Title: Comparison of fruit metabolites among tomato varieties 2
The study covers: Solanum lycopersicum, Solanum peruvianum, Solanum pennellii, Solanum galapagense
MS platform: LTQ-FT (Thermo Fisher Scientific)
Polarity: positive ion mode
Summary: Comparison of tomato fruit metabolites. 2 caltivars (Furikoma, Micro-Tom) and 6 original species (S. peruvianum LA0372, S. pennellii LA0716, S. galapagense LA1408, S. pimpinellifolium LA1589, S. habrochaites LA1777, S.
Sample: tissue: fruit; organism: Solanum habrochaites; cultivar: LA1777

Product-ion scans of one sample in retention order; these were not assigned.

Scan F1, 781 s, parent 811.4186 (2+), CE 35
666.235[14.3]
667.085[3.8]
680.199[45.1]
680.917[19.7]
722.940[17.7]
728.049[5.9]
736.768[100.0]
737.473[32.7]
788.586[20.3]
793.715[12.6]
995.393[4.3]
1065.400[3.7]
1066.418[8.1]
1164.425[8.8]
1165.482[18.3]
1166.484[6.0]
1222.507[6.6]

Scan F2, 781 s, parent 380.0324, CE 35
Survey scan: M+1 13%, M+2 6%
311.944[100.0]

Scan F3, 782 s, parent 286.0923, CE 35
123.998[100.0]
127.141[4.6]
250.081[58.7]
268.042[45.4]
277.140[3.8]

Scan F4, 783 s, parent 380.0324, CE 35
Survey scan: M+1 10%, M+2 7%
311.937[100.0]

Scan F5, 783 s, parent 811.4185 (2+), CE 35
666.236[13.2]
680.246[44.5]
680.889[14.3]
722.792[11.0]
723.586[3.7]
728.586[4.4]
736.765[100.0]
737.480[32.1]
788.474[19.2]
793.634[11.2]
995.478[3.9]
1065.411[4.6]
1066.477[6.2]
1164.659[9.4]
1165.560[17.1]
1166.622[5.7]
1222.455[8.9]
1223.466[3.7]

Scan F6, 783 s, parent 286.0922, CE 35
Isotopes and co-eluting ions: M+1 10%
106.095[4.4]
109.032[4.0]
124.133[100.0]
127.011[4.3]
250.103[60.7]
268.064[43.8]

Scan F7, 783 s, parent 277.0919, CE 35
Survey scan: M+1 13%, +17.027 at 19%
115.144[83.9]
174.952[16.0]
176.170[10.4]
177.191[22.3]
187.105[9.6]
205.201[24.5]
221.262[29.0]
227.744[11.8]
231.032[54.4]
232.154[20.3]
235.228[100.0]
236.058[15.1]
244.968[27.5]
249.178[56.1]
254.236[11.8]
258.312[14.0]
259.020[91.4]
260.058[10.3]

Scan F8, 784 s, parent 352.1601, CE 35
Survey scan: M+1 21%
144.101[12.4]
170.101[5.4]
171.975[6.1]
190.198[100.0]
230.932[9.3]
235.111[13.9]
237.256[14.2]
246.917[4.8]
264.317[8.7]
271.290[6.5]
294.920[6.1]
306.033[6.8]
307.919[13.8]
324.059[8.3]
334.122[50.7]
335.170[12.1]
340.772[6.4]
342.705[29.0]

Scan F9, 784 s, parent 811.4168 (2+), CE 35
666.201[14.7]
666.945[4.4]
680.216[49.1]
680.985[17.2]
722.927[13.6]
736.798[100.0]
737.468[33.2]
788.353[18.1]
788.957[9.5]
793.566[8.8]
995.388[4.0]
1065.492[4.3]
1066.496[8.1]
1164.523[6.3]
1165.560[17.8]
1166.544[4.2]
1221.554[4.0]
1222.557[7.3]

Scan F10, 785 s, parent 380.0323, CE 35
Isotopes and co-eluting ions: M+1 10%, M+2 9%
311.920[100.0]

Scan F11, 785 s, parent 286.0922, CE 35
106.136[3.1]
109.111[3.8]
124.044[100.0]
127.014[3.6]
154.066[5.3]
250.157[54.4]
268.049[41.0]

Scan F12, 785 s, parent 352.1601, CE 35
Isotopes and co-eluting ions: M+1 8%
115.071[6.0]
136.973[3.8]
181.925[4.2]
190.148[100.0]
209.178[5.2]
231.241[12.0]
237.029[5.9]
242.866[4.4]
260.989[7.2]
288.214[5.1]
289.045[7.7]
304.237[7.7]
307.697[7.0]
316.293[11.4]
330.316[15.5]
334.155[33.1]
335.072[14.5]
342.941[36.8]

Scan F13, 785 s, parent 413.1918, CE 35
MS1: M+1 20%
163.078[13.5]
234.148[26.1]
251.262[100.0]
396.158[12.6]

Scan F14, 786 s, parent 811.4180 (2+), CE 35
666.283[14.7]
667.049[3.3]
680.246[45.8]
680.943[13.9]
722.784[14.6]
728.162[4.4]
736.779[100.0]
737.493[35.1]
788.484[18.9]
793.539[10.0]
802.205[4.9]
995.301[4.2]
1065.453[4.7]
1066.431[6.3]
1164.442[7.0]
1165.593[18.9]
1166.568[6.5]
1222.535[6.6]

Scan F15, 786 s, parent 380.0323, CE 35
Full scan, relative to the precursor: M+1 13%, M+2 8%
311.945[100.0]

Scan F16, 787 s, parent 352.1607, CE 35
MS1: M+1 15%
144.179[21.5]
190.105[74.2]
213.229[15.7]
240.999[10.6]
242.748[6.7]
261.135[11.2]
262.085[10.1]
273.967[7.0]
283.131[30.6]
305.087[17.2]
309.897[13.7]
310.835[8.7]
324.057[8.9]
329.174[8.3]
334.191[100.0]
340.192[11.7]
342.876[58.2]
343.983[22.4]

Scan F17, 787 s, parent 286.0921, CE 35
106.127[6.8]
109.058[5.5]
124.049[100.0]
127.070[6.8]
153.183[4.9]
154.151[5.9]
250.067[88.5]
268.103[66.5]
277.121[3.4]

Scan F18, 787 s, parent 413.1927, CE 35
163.035[14.5]
234.096[28.2]
251.126[100.0]
396.095[17.7]

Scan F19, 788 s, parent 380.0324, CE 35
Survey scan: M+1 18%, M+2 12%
311.961[100.0]

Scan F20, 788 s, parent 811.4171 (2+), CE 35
666.183[7.5]
680.403[48.8]
722.945[12.8]
727.719[3.2]
736.936[100.0]
788.272[14.5]
788.910[4.5]
793.647[8.0]
995.460[3.1]
1065.412[3.6]
1066.422[4.7]
1164.460[5.1]
1165.529[12.2]
1166.520[4.1]
1222.503[3.9]

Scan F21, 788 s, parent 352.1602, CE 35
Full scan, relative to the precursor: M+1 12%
144.146[21.7]
157.123[6.8]
190.110[100.0]
237.134[17.7]
289.920[5.0]
305.877[7.7]
307.240[8.8]
308.864[9.2]
316.979[5.1]
321.233[8.0]
324.210[8.1]
325.248[5.9]
333.955[29.7]
337.040[5.6]
340.704[10.7]
343.019[68.8]
343.833[25.8]
346.349[18.7]

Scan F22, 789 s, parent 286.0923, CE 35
106.137[7.0]
109.101[4.5]
124.043[68.1]
127.113[7.3]
250.079[100.0]
268.070[70.6]
276.999[3.2]

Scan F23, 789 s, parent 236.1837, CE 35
86.100[100.0]
87.102[61.2]
166.074[3.7]

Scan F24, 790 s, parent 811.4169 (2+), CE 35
666.196[12.7]
679.881[11.7]
680.500[57.8]
681.391[5.8]
722.969[15.5]
728.047[5.0]
736.443[23.7]
737.068[100.0]
737.930[7.8]
788.526[26.5]
793.621[12.5]
802.143[6.2]
1066.515[8.3]
1164.533[10.9]
1165.514[17.5]
1166.521[5.4]
1221.497[4.4]
1222.551[10.9]

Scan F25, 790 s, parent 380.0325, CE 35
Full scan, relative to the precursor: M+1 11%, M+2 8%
311.939[100.0]

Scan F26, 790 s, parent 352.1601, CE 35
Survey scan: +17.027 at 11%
144.066[16.8]
148.017[4.6]
155.099[4.7]
156.111[4.6]
172.038[10.9]
190.178[100.0]
245.203[5.9]
270.733[4.3]
275.207[3.5]
284.023[5.2]
289.328[5.1]
294.689[4.9]
306.205[5.5]
321.051[3.6]
329.770[4.5]
334.199[29.1]
335.149[4.0]
343.178[40.6]

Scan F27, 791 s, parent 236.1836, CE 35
86.103[100.0]
87.095[55.8]

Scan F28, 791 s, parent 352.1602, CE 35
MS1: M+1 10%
190.189[100.0]
270.978[4.7]
271.703[6.2]
288.904[3.9]
298.371[3.6]
321.320[6.8]
333.740[3.8]
334.363[8.2]
341.367[5.2]
342.940[11.9]

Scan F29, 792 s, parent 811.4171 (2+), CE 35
665.953[4.1]
666.738[10.6]
680.309[51.1]
681.147[14.5]
722.784[11.3]
723.602[5.0]
727.989[4.0]
736.787[100.0]
737.452[33.2]
788.502[24.2]
793.797[9.3]
802.354[5.8]
1065.461[4.5]
1066.500[8.3]
1164.423[9.2]
1165.508[19.0]
1166.548[6.1]
1222.570[11.3]

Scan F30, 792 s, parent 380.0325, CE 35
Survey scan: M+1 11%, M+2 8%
311.974[100.0]

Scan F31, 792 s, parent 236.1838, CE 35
86.082[100.0]
87.095[57.8]
166.133[3.7]

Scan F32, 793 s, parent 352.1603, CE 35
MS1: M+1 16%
144.103[17.7]
172.213[3.2]
190.126[100.0]
306.170[4.1]
328.667[3.3]
333.872[11.5]
342.759[18.7]

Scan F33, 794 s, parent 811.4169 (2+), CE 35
666.439[16.6]
680.346[66.6]
681.397[4.6]
722.885[17.3]
728.541[4.9]
736.508[33.3]
737.121[100.0]
788.449[25.4]
793.205[5.7]
793.829[7.6]
802.171[4.7]
1066.437[8.9]
1164.494[9.0]
1165.464[19.7]
1166.492[5.0]
1221.619[4.5]
1222.537[7.6]
1223.590[4.5]

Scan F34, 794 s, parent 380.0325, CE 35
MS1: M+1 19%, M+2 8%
311.942[100.0]

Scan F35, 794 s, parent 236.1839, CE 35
137.046[5.2]
166.183[100.0]
208.256[4.9]
218.205[19.0]
227.165[29.3]

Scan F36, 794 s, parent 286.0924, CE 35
106.132[4.5]
109.115[6.7]
124.048[61.5]
127.001[5.3]
250.079[100.0]
268.089[66.7]
277.316[3.8]

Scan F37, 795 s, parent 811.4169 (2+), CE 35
665.791[3.7]
666.443[10.2]
680.264[35.2]
680.958[11.7]
722.808[10.4]
723.468[4.3]
728.075[4.9]
736.968[100.0]
738.030[3.3]
788.318[15.2]
789.104[7.3]
793.715[5.3]
794.400[3.5]
1066.482[6.6]
1164.503[7.0]
1165.504[16.0]
1166.544[5.1]
1222.469[6.5]

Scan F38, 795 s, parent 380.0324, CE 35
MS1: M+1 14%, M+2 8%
311.932[100.0]

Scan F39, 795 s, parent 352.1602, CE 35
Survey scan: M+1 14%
144.172[3.0]
155.172[4.9]
170.148[3.4]
172.070[10.4]
188.129[18.4]
190.167[100.0]
219.994[10.2]
257.303[3.1]
271.243[24.5]
278.981[5.0]
280.075[6.7]
286.146[3.4]
288.113[8.6]
314.900[3.1]
334.218[30.2]
335.159[5.3]
342.830[65.1]
343.900[13.4]

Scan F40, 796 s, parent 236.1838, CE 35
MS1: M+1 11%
86.110[100.0]
87.094[54.6]
166.164[4.3]

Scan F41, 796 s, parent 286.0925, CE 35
106.126[4.8]
124.095[55.3]
127.097[4.5]
250.086[100.0]
268.084[66.7]

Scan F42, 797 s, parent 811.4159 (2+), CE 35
666.205[11.3]
666.923[5.1]
680.240[48.7]
680.997[16.1]
722.774[9.7]
723.456[5.4]
728.482[4.3]
736.775[100.0]
737.475[32.5]
788.331[16.8]
789.006[11.7]
793.587[11.1]
995.425[4.5]
1066.464[6.6]
1164.501[7.7]
1165.482[19.1]
1166.504[5.7]
1222.492[6.8]

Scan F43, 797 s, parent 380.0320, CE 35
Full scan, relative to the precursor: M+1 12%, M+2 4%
311.926[100.0]

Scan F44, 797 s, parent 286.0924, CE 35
106.040[6.6]
109.096[5.8]
124.122[62.5]
127.112[5.7]
250.087[100.0]
268.102[70.9]

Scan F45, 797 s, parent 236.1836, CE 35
122.100[5.3]
122.977[6.1]
159.127[5.3]
166.171[100.0]
171.040[3.5]
178.062[10.3]
180.028[10.8]
189.951[3.4]
192.215[4.4]
207.996[11.0]
218.218[26.2]
221.154[5.8]

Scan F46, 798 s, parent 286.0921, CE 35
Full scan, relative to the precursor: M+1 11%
106.097[6.6]
109.032[5.8]
124.026[58.9]
127.117[5.6]
250.016[100.0]
268.061[69.5]

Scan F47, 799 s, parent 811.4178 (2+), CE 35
666.146[12.0]
666.952[5.1]
680.235[55.8]
681.015[19.7]
722.824[9.3]
723.445[6.1]
736.779[100.0]
737.498[38.1]
788.328[20.6]
789.082[8.6]
793.326[4.8]
794.080[9.0]
1066.464[7.8]
1164.647[9.5]
1165.510[17.9]
1166.507[6.5]
1221.563[4.4]
1222.502[7.1]

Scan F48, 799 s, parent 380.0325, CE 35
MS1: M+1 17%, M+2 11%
311.968[100.0]

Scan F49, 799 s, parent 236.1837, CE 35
86.122[100.0]
166.180[3.3]

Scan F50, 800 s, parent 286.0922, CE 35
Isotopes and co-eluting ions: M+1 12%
106.067[4.9]
109.008[5.7]
124.047[54.3]
127.120[6.6]
250.038[100.0]
268.099[68.2]

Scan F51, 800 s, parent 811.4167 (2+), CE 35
666.252[13.0]
680.250[45.0]
680.980[13.4]
722.814[12.4]
728.099[5.0]
736.781[100.0]
737.454[32.1]
788.292[18.6]
789.014[9.4]
793.543[8.3]
995.397[4.2]
1065.574[6.1]
1066.593[8.0]
1164.505[9.6]
1165.522[22.3]
1166.615[7.5]
1221.699[4.8]
1222.522[8.3]

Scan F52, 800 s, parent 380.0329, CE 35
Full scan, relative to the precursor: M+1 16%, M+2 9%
311.952[100.0]

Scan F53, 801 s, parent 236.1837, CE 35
86.114[100.0]
166.169[4.2]

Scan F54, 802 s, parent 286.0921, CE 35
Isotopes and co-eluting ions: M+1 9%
124.037[54.1]
127.018[6.2]
250.045[100.0]
268.098[69.0]

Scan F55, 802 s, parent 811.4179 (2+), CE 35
666.165[13.2]
667.017[5.2]
680.232[40.1]
680.838[15.4]
722.832[11.6]
723.581[4.8]
736.780[100.0]
737.510[33.5]
788.464[22.7]
793.655[10.7]
802.159[4.8]
1065.496[4.9]
1066.431[9.8]
1164.490[8.3]
1165.533[19.4]
1166.544[5.8]
1222.505[9.1]
1223.658[4.3]

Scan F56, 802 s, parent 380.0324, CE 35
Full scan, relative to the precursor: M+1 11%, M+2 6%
311.886[100.0]

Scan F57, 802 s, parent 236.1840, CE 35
86.069[100.0]
87.081[59.4]
166.124[4.0]

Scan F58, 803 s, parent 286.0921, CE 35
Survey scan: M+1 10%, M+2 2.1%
106.090[5.6]
109.094[6.2]
124.063[54.6]
127.086[6.8]
232.075[3.3]
250.090[100.0]
268.082[69.1]

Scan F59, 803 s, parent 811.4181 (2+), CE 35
666.411[16.5]
680.218[49.7]
680.845[18.2]
722.758[14.0]
736.718[100.0]
737.541[40.8]
788.556[23.8]
793.794[9.7]
794.673[4.0]
802.086[4.3]
995.510[4.1]
1065.465[6.4]
1066.418[9.5]
1164.524[8.8]
1165.538[17.1]
1166.498[6.9]
1221.594[3.9]
1222.559[9.5]

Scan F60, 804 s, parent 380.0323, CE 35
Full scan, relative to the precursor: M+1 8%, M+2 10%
311.942[100.0]
